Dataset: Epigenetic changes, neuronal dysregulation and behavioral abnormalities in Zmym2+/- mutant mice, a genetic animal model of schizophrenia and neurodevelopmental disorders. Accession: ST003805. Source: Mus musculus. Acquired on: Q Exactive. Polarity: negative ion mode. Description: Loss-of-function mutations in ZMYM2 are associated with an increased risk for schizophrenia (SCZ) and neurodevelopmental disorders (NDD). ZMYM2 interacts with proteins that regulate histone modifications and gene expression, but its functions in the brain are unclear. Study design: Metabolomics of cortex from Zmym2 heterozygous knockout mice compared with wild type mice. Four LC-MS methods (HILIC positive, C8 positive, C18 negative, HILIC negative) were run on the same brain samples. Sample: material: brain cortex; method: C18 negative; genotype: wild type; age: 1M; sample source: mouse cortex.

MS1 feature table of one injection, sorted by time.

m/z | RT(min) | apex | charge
149.977 | 17.28 | 2.9e5 | -
150.015 | 17.28 | 2.8e5 | -
134.898 | 17.29 | 7.0e5 | -
136.898 | 17.29 | 2.4e5 | -
145.052 | 17.31 | 3.0e5 | -
133.052 | 17.31 | 3.4e5 | -
146.011 | 17.32 | 1.7e6 | -
150.991 | 17.32 | 1.6e6 | -
149.988 | 17.32 | 9.7e5 | -
149.989 | 17.32 | 8.2e5 | -
83.025 | 17.32 | 6.5e5 | -
625.515 | 17.32 | 5.4e5 | -
139.015 | 17.32 | 3.7e5 | -
150.004 | 17.32 | 3.1e5 | -
465.303 | 17.32 | 3.0e5 | 1
134.889 | 17.32 | 3.0e5 | -
131.036 | 17.33 | 1.1e6 | -
107.036 | 17.33 | 7.6e5 | -
157.052 | 17.33 | 3.3e5 | -
130.041 | 17.33 | 3.3e5 | -
120.057 | 17.33 | 2.7e5 | -
146.011 | 17.35 | 1.2e6 | -
131.036 | 17.36 | 9.8e5 | -
172.063 | 17.36 | 2.5e5 | -
136.898 | 17.36 | 2.3e5 | -
137.892 | 17.38 | 1.2e6 | -
146.011 | 17.38 | 1.1e6 | -
137.892 | 17.40 | 1.2e6 | -
149.981 | 17.40 | 2.4e5 | -
134.000 | 17.40 | 2.0e6 | -
146.011 | 17.40 | 1.2e6 | -
107.036 | 17.40 | 1.1e6 | -
83.025 | 17.40 | 7.4e5 | -
131.036 | 17.40 | 5.5e5 | -
145.052 | 17.40 | 3.7e5 | -
133.052 | 17.40 | 3.2e5 | -
156.012 | 17.40 | 2.8e5 | -
130.041 | 17.40 | 2.4e5 | -
120.057 | 17.40 | 2.3e5 | -
149.976 | 17.46 | 2.9e5 | -
